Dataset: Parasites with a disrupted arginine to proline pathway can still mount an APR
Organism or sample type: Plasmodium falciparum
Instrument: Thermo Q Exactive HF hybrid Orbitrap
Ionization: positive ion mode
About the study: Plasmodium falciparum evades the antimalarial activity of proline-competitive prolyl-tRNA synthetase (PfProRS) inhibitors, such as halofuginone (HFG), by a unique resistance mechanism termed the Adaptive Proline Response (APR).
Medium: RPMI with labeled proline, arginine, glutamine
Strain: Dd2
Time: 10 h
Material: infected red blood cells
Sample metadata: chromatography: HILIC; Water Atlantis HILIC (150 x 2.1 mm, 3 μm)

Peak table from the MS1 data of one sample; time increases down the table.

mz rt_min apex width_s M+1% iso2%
176.122 9.37 2.6e6 2 6 54
375.212 9.37 2.0e6 3 10 -
318.213 9.37 6.1e5 6 - -
321.216 9.38 2.7e6 6 5 -
130.097 9.38 8.1e5 3 - -
74.096 9.38 2.4e6 1 - -
221.083 9.38 6.2e5 6 - -
141.000 9.38 8.1e5 7 - -
319.216 9.39 5.6e5 6 - -
287.196 9.40 1.5e6 4 16 -
84.081 9.40 5.7e5 3 - -
325.152 9.40 2.3e6 4 18 10
74.096 9.40 2.3e6 2 - -
184.056 9.41 4.5e5 6 - -
146.106 9.42 2.1e6 5 9 -
145.099 9.42 1.6e6 4 9 -
283.162 9.42 1.2e6 6 - -
167.087 9.42 4.7e5 4 - -
299.136 9.42 4.3e5 6 - -
196.169 9.43 3.0e6 3 - -
199.189 9.43 6.3e5 16 - -
144.106 9.45 1.9e6 4 - -
162.112 9.45 1.8e6 2 - -
158.117 9.45 1.4e6 2 - -
135.098 9.45 3.7e6 1 - -
141.000 9.45 6.5e5 3 - -
178.123 9.46 2.0e6 2 - -
117.087 9.46 1.2e6 1 - -
110.071 9.47 7.9e5 3 8 -
130.159 9.47 6.7e5 9 - -
215.075 9.48 2.4e6 6 - -
167.013 9.48 2.2e6 4 - -
124.087 9.48 8.4e5 10 9 -
133.097 9.48 6.3e5 2 - -
144.105 9.48 8.3e5 2 - -
178.059 9.48 6.6e5 3 - -
117.074 9.48 5.0e5 2 - -
116.071 9.48 4.8e5 2 - -
179.061 9.49 4.3e5 5 - -
100.076 9.49 3.0e6 2 - -
74.096 9.49 2.4e6 2 - -
117.087 9.50 2.5e6 4 - -
84.960 9.50 1.6e6 4 - -
199.101 9.50 1.2e6 4 - -
178.058 9.50 7.8e5 2 - -
124.087 9.50 7.6e5 2 - -
133.097 9.50 7.5e5 2 - -
172.133 9.50 6.5e5 3 - -
130.159 9.50 6.2e5 2 - -
116.071 9.50 6.1e5 4 - -
117.074 9.50 5.8e5 7 6 62
182.058 9.50 1.1e6 2 - -
102.128 9.51 8.5e5 1 - -
74.096 9.51 2.5e6 2 - -
162.113 9.51 1.1e6 1 - -
157.080 9.52 9.5e5 8 - -
144.982 9.52 6.0e5 2 - -
124.087 9.53 7.4e5 3 - -
117.087 9.53 1.7e6 1 - -
84.960 9.53 1.3e6 1 - -
147.113 9.54 8.9e5 1 - -
102.128 9.54 7.4e5 1 - -
74.096 9.55 2.3e6 2 - -
146.117 9.55 4.9e5 4 - -
167.013 9.55 1.4e6 1 - -
156.042 9.56 7.3e5 3 - -
167.013 9.57 1.7e6 2 - -
143.997 9.57 4.5e5 2 - -
116.071 9.57 4.2e5 4 - -
100.076 9.57 3.1e6 4 - -
74.096 9.57 2.5e6 2 - -
84.960 9.57 1.2e6 22 - -
84.081 9.57 5.9e5 1 - -
182.058 9.58 6.5e5 2 - -
74.096 9.59 2.6e6 1 - -
117.087 9.59 1.7e6 2 5 -
167.013 9.59 1.6e6 1 - -
102.128 9.59 9.0e5 1 - -
124.087 9.59 7.8e5 2 - -
110.071 9.59 7.2e5 6 - -
172.133 9.59 7.0e5 4 - -
178.059 9.59 7.0e5 5 - -
130.159 9.59 7.1e5 5 - -
199.189 9.59 5.7e5 6 7 -
104.107 9.59 5.5e5 3 - -
133.097 9.59 4.9e5 4 - -
132.077 9.59 4.8e5 14 - -
233.161 9.59 4.1e5 10 - -
84.081 9.60 9.2e5 2 - -
141.000 9.60 7.2e5 4 - -
169.095 9.60 9.6e5 3 8 3
191.077 9.60 6.5e5 4 8 -
145.105 9.60 1.4e6 3 - -
148.116 9.61 9.5e5 4 - -
135.098 9.62 4.0e6 3 - -
144.982 9.62 5.9e5 2 - -
156.042 9.62 5.1e5 1 - -
182.058 9.62 4.0e5 2 - -
130.159 9.63 6.4e5 2 - -
172.133 9.63 6.2e5 2 - -
